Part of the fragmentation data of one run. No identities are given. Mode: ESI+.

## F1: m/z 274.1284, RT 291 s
> 30 %: 274.127, 130.050, 214.108
5–30 %: 97.029, 196.098, 238.069, 84.082, 155.118, 178.087, 112.076, 70.066, 150.092, 256.116, 230.140, 112.040, 130.087, 86.097, 84.045, 72.082, 129.103, 209.129, 256.080

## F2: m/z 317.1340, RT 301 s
> 30 %: 142.050, 86.097, 70.066, 299.125, 130.050, 205.082, 170.045, 84.045, 299.162, 221.092, 239.103, 97.029, 257.113, 72.082
5–30 %: 116.071, 155.081, 84.081, 197.092, 114.055, 204.099, 203.082, 281.150

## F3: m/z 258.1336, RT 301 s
> 30 %: 258.137, 212.129, 143.058, 97.029, 210.113
5–30 %: 164.107, 86.097, 168.102, 112.040, 81.034, 194.118, 156.066, 182.118, 138.055, 184.061
≤ 5 %: 84.045, 111.045, 70.066, 126.055, 102.056, 72.082, 84.081

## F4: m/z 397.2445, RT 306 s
> 30 %: 379.122, 195.113, 397.245, 289.091
5–30 %: 288.086, 351.126, 380.193, 338.119, 247.080, 336.104, 349.111, 380.128, 70.066
≤ 5 %: 97.029, 381.177, 319.100, 246.072, 337.109, 110.072, 84.081, 361.105, 275.075

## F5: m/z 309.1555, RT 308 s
> 30 %: 263.151
5–30 %: 291.143, 70.066, 168.077, 291.099, 86.097, 150.067, 292.088, 110.072, 162.092, 221.092
≤ 5 %: 116.071, 84.082, 235.155, 72.082, 97.029, 292.127, 263.107, 69.034, 156.077, 128.071, 219.112

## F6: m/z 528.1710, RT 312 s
> 30 %: 378.120, 246.134, 396.130, 528.166
5–30 %: 288.088, 70.066, 73.029, 228.124, 510.247, 200.129, 366.120, 210.113, 128.071, 378.175, 97.029, 218.140, 115.039, 110.072, 509.237, 85.029, 86.097
≤ 5 %: 84.081

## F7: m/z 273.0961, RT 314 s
> 30 %: 128.071
5–30 %: 255.135, 195.113, 237.124, 219.114, 227.140
≤ 5 %: 183.113, 177.103

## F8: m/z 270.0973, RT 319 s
> 30 %: 252.123
5–30 %: 211.145
≤ 5 %: 214.127, 234.113, 253.125, 252.090, 213.124

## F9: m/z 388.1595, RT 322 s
> 30 %: 208.110, 370.153, 70.066, 137.060, 226.106, 86.097, 84.082, 72.082, 116.071
5–30 %: 142.087, 84.045, 110.071, 172.097, 95.050, 102.056, 97.029, 352.142, 81.034, 340.159, 130.050, 85.029, 129.103

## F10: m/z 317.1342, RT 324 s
> 30 %: 257.114, 239.103, 221.092, 86.097, 179.082, 299.125, 70.066, 157.134, 72.082, 161.072, 143.118
5–30 %: 203.082, 191.082, 171.150, 227.103, 185.093, 209.093, 156.139, 197.093, 275.125, 239.075, 142.050

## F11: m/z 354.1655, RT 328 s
> 30 %: 354.161, 193.098, 221.129
5–30 %: 207.113, 175.087, 70.066, 156.077, 259.130, 265.119, 115.087, 228.098, 110.072, 269.114, 337.142, 253.119, 336.154, 72.082, 96.045, 136.040, 336.113, 144.102, 267.134

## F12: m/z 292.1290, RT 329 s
> 30 %: 247.108, 136.076, 183.113, 107.050, 275.104, 163.087, 195.113, 70.066, 163.051
5–30 %: 86.097, 110.072, 84.082, 144.102, 165.103, 192.102, 123.045, 274.109, 247.144, 246.111, 274.072, 72.082, 120.081

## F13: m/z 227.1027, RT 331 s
> 30 %: 227.106, 70.066
5–30 %: 116.071, 210.077, 209.094, 199.108, 112.076, 84.045, 210.112, 181.096, 209.129, 86.097, 182.081, 112.040, 110.061, 209.064, 72.082, 192.103, 128.071, 98.061, 197.094, 84.082

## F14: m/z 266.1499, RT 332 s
> 30 %: 70.066
5–30 %: 248.127, 220.098, 248.091
≤ 5 %: 137.060, 164.108, 220.146, 179.070, 249.088

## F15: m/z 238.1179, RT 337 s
> 30 %: 192.066, 164.071, 128.035
5–30 %: 109.029, 111.045, 192.101, 193.098, 142.050, 165.103, 136.076, 220.107, 182.082, 178.099, 121.065, 154.050, 114.055, 84.045, 210.076, 70.066, 81.034, 126.056, 194.082

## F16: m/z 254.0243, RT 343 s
> 30 %: 208.097
5–30 %: 162.092, 178.087, 132.081
≤ 5 %: 212.998, 167.071, 236.129, 218.082

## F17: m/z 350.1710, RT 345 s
> 30 %: 350.169, 333.146, 195.150, 287.140, 70.066
5–30 %: 84.082, 142.087, 86.097, 194.082, 267.135, 129.103, 304.167, 332.114, 221.130, 223.144, 72.082, 110.072, 136.076, 203.082, 81.034, 82.066, 111.045

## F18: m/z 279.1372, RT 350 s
> 30 %: 215.140, 279.135, 70.066
5–30 %: 141.103, 233.132, 169.134, 74.061, 56.050, 116.071, 136.076, 261.125, 234.113, 262.108, 187.108, 86.097, 261.085, 150.092, 233.089, 96.045, 231.114
≤ 5 %: 72.082, 136.062

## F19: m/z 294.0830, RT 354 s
> 30 %: 276.074, 70.066, 86.097, 81.034
5–30 %: 258.112, 262.130, 248.128, 276.126, 84.081, 124.040, 110.072, 72.082, 188.072, 120.081, 248.079, 277.119, 136.076, 145.074, 166.087, 216.066, 116.071, 109.029

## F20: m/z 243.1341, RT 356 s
> 30 %: 243.137, 147.092, 225.124, 144.102, 123.092, 197.129, 86.097
5–30 %: 207.113, 183.113, 165.103, 70.066, 102.056, 72.082, 226.108, 208.097, 226.165, 193.139, 198.092
≤ 5 %: 84.081, 84.045, 103.040, 136.062

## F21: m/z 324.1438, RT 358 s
> 30 %: 96.045, 216.066, 140.035, 70.066, 126.055, 306.136, 116.071
5–30 %: 188.071, 84.045, 264.171, 181.098, 102.056, 113.060, 244.098, 130.050, 148.061, 209.093, 83.050, 114.055, 174.092, 122.024, 234.112

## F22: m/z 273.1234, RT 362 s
> 30 %: 273.122, 130.087
5–30 %: 116.071, 110.061, 128.071, 70.066, 227.140, 144.102, 165.055, 111.045, 185.092, 164.071, 84.082, 213.123
≤ 5 %: 123.045, 86.097, 177.103, 154.086, 119.061, 72.081, 147.045, 139.086

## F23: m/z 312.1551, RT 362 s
> 30 %: 70.066, 188.092, 96.045, 294.135, 295.130, 215.140, 250.156, 249.124, 151.076, 213.124, 110.072, 162.104, 289.098, 156.077, 154.087, 86.097
5–30 %: 97.048, 155.090, 97.077, 72.082, 277.119, 295.166

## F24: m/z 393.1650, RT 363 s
> 30 %: 309.182, 357.203
5–30 %: 86.096, 339.192, 230.140, 196.133, 231.171, 196.098, 164.107, 393.169, 375.214, 212.129
≤ 5 %: 263.176, 194.118, 311.197, 321.182

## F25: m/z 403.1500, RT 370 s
> 30 %: 403.149, 72.082
5–30 %: 239.103, 70.066, 116.071, 86.097, 151.087, 193.098, 385.136, 130.087, 185.165, 221.093, 171.077, 211.108, 201.124, 271.128, 144.103, 189.087, 319.167
≤ 5 %: 270.145, 129.103, 229.120

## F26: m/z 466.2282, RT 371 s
> 30 %: 195.113, 466.235
5–30 %: 70.066, 448.228
≤ 5 %: 192.066, 156.077, 72.082, 86.097, 110.072, 448.155, 449.208, 323.161, 116.071

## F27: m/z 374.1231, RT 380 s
> 30 %: 86.097, 199.181
5–30 %: 261.145, 148.061, 356.112, 227.176

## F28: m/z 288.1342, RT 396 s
> 30 %: 270.125, 185.072, 86.097, 81.034
5–30 %: 228.114, 72.082, 70.066, 144.102, 129.103, 84.081, 193.029, 175.019, 175.108, 145.106, 201.035, 189.034, 163.018, 130.050, 116.071, 114.092, 242.079, 110.072

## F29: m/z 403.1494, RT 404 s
> 30 %: 325.119, 367.129, 144.102, 385.140, 86.097, 72.082, 229.119, 349.119
5–30 %: 70.066, 307.109, 129.103, 235.087, 263.082, 337.119, 251.082, 199.108, 331.108, 339.135, 279.113, 264.091, 321.123, 181.097

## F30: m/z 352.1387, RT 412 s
> 30 %: 125.048, 70.066, 306.134, 228.103, 120.081, 149.060, 334.130, 274.108, 166.087, 72.082, 210.092, 132.081
5–30 %: 176.071, 193.069, 235.145, 86.097, 256.097, 207.113, 91.055, 246.113, 130.066, 292.118

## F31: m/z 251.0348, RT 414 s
> 30 %: 188.045, 233.045
5–30 %: 233.093, 209.093, 234.114, 233.130, 215.083, 70.066
≤ 5 %: 138.055, 166.086, 120.081, 205.049, 86.097, 81.034, 206.118, 189.048, 187.088, 137.071, 177.055

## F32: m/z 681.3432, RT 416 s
> 30 %: 245.114, 70.066
5–30 %: 227.103, 183.150, 211.145, 199.108, 213.124, 471.210
≤ 5 %: 86.097, 110.072, 148.060

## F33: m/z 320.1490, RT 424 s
> 30 %: 288.124, 70.066, 302.140
5–30 %: 270.113, 274.118, 155.082, 223.072, 86.097, 216.066, 81.034, 289.126, 127.087, 302.105, 191.035, 303.138, 116.071, 208.110, 143.118
≤ 5 %: 110.072, 80.035, 84.045, 223.107

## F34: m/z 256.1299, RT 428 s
> 30 %: 178.106, 238.127, 196.117
5–30 %: 177.103, 195.113, 136.096, 214.127, 150.112, 135.092, 160.096, 214.088
≤ 5 %: 148.096, 166.106, 149.108, 158.060

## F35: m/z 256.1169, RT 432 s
> 30 %: 178.106, 238.127, 196.117
5–30 %: 177.103, 195.113, 214.127, 136.096, 150.111, 160.096, 135.092
≤ 5 %: 166.106, 148.095, 149.108, 213.123

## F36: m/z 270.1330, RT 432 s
> 30 %: 138.092, 224.141, 86.097, 110.061, 234.113
5–30 %: 144.102, 252.122, 130.087, 70.066, 84.082, 224.091, 108.045, 252.092, 72.082, 226.120, 242.224, 241.111, 222.113, 176.070, 204.067, 164.071, 97.029

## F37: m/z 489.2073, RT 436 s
> 30 %: 245.113, 70.066
5–30 %: 217.135, 225.124
≤ 5 %: 73.029, 392.183, 165.103

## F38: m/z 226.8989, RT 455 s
> 30 %: 199.087, 209.071
5–30 %: 200.090, 210.075, 181.076
≤ 5 %: 182.080

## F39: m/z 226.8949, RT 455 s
> 30 %: 199.087, 209.071
5–30 %: 181.077

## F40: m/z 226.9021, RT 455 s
> 30 %: 199.087, 209.071
5–30 %: 181.076

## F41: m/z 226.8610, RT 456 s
> 30 %: 199.087, 209.071
5–30 %: 181.076

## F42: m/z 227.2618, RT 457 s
> 30 %: 199.087, 209.071
5–30 %: 181.076
≤ 5 %: 200.090, 210.075

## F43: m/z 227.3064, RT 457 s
> 30 %: 199.087, 209.071
5–30 %: 181.077
≤ 5 %: 200.091, 210.075

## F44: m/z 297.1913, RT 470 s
> 30 %: 195.113, 234.161, 238.144, 177.103
5–30 %: 280.162, 280.119, 184.060, 279.136, 70.066, 251.140, 265.087, 227.071, 237.160, 262.148, 86.097, 173.060, 192.139, 72.082, 135.092, 255.064, 255.170, 241.087

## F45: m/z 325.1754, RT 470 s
> 30 %: 325.180, 112.040, 150.092
5–30 %: 72.082, 118.087, 211.145, 116.071, 70.066, 279.171, 166.087, 307.168, 168.139, 86.097, 69.071, 279.135, 120.081, 178.086, 307.132
≤ 5 %: 176.070, 182.118, 81.034, 121.065

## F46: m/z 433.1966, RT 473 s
> 30 %: 415.188, 433.202, 372.169, 373.177
5–30 %: 70.066, 357.145, 263.139, 343.166, 371.161, 397.178, 86.097, 283.145, 187.144, 355.167, 72.082
≤ 5 %: 375.156, 354.158, 349.155, 116.071

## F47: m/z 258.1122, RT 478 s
> 30 %: 163.076, 258.112
5–30 %: 114.092, 72.082, 212.128, 135.045, 118.087, 240.105
≤ 5 %: 142.087, 86.097, 70.066, 212.091, 130.087, 161.060, 230.081, 84.045, 164.080

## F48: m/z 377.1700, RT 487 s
> 30 %: 313.108, 147.092, 177.055, 70.066, 295.098
5–30 %: 183.113, 359.161, 331.121, 86.097, 201.124, 287.141, 165.103, 84.045, 116.071, 120.081, 355.117, 72.082, 84.960, 123.092, 280.138
≤ 5 %: 81.034, 341.149

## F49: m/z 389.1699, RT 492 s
> 30 %: 245.129, 255.114, 343.167
5–30 %: 353.151, 343.128, 371.123, 70.066, 227.119, 257.129, 86.097, 228.102, 246.112, 371.175, 210.091, 97.029, 72.082, 144.103, 116.071, 120.081, 327.135, 230.139, 307.145

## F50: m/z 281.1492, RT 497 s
> 30 %: 203.118, 263.140, 221.129, 178.059, 175.124, 165.103, 235.145
5–30 %: 245.129, 177.055, 195.113, 264.124, 194.104, 147.092, 154.087, 177.103, 169.036, 168.066, 120.081, 218.080, 253.157, 86.097, 193.134

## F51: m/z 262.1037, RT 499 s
> 30 %: 70.066
5–30 %: 216.102, 202.087, 244.098
≤ 5 %: 120.081, 116.071

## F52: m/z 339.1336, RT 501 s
> 30 %: 339.138, 126.055, 120.081, 177.055, 226.070, 116.071
5–30 %: 164.107, 70.066, 86.097, 164.071, 320.260, 293.155, 321.261, 130.086, 319.120, 84.045, 302.249, 132.103, 317.131, 81.034, 279.130, 109.030

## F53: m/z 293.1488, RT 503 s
> 30 %: 293.149, 183.092, 111.045, 275.140
5–30 %: 132.081, 196.095, 247.144, 138.053, 86.061, 257.129, 215.118, 180.064, 247.111, 83.050, 205.070, 233.129, 275.106, 84.045, 70.066, 257.099
≤ 5 %: 190.123, 86.097

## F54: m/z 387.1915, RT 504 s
> 30 %: 86.097, 292.156, 72.082, 70.066, 231.055, 120.081, 116.071
5–30 %: 369.186, 110.060, 126.055, 84.045, 249.065, 166.087, 110.072, 84.081, 132.103, 136.040, 369.102, 114.092, 213.044, 285.123, 369.145

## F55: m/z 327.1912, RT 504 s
> 30 %: 327.196
5–30 %: 177.055, 152.107, 86.097, 177.103, 299.119, 317.130, 195.114, 120.081, 70.066, 224.130, 72.082, 168.066, 159.092, 281.151, 237.124, 214.030
≤ 5 %: 81.034, 252.160, 281.188, 84.045, 309.126

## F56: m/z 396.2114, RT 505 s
> 30 %: 249.085, 231.075
5–30 %: 253.155, 396.206, 116.071, 353.126, 154.086
≤ 5 %: 338.103, 283.127, 70.066, 325.175, 188.068, 250.088

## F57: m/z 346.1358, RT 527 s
> 30 %: 323.119
5–30 %: 305.109, 324.123, 287.098
≤ 5 %: 318.063

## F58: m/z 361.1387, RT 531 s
> 30 %: 361.138, 168.066, 315.135, 287.140
5–30 %: 331.130, 333.146, 273.038, 351.114, 333.103, 184.085, 269.129, 285.124, 70.066, 289.119, 264.143, 271.145, 148.076, 343.129, 243.114, 182.069
≤ 5 %: 286.146, 147.092

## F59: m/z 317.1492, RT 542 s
> 30 %: 144.102, 158.118, 257.129, 317.149, 86.097, 289.098
5–30 %: 299.141, 229.048, 191.071, 70.066, 132.102, 124.076, 207.066, 72.081, 152.034, 271.142, 146.118, 300.087, 272.129, 289.157, 114.091, 76.040

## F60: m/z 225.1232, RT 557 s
> 30 %: 165.103, 225.123, 147.092
5–30 %: 181.134, 101.951, 207.115, 70.066, 183.113, 87.045, 179.119, 142.977
≤ 5 %: 160.988, 166.107, 197.129, 135.092, 119.961

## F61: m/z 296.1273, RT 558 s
> 30 %: 296.125
5–30 %: 143.086, 136.076, 135.045, 268.097, 250.108, 109.029, 165.103, 86.097, 124.040, 268.133, 172.089, 207.113, 250.144, 171.081, 278.113, 218.082, 200.107, 145.102, 180.102, 72.082, 137.060

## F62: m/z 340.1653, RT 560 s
> 30 %: 227.082, 340.164, 209.072
5–30 %: 86.097, 98.985, 109.029, 137.060, 294.163, 70.066, 110.072, 81.034, 198.066, 72.081, 225.016
≤ 5 %: 210.074, 322.160, 116.071, 99.044, 228.085, 213.053

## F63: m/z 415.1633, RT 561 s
> 30 %: 245.070, 227.060, 263.081
5–30 %: 415.169, 268.086
≤ 5 %: 356.150, 86.097

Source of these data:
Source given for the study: cereal vinegar sediment (food)
Instrument: Q Exactive HF-X
Preparation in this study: 100 mg sediment extracted with 80% methanol containing 2-chlorophenylalanine, bead grinding, ultrasonication, centrifugation, 0.22 um filtration. Vanquish UHPLC, HSS T3 column, Q Exactive HF-X, positive mode, DDA HCD.
Material: cereal vinegar sediment
Method: positive mode, HSS T3, Q Exactive HF-X
Extract: 80% methanol
Project: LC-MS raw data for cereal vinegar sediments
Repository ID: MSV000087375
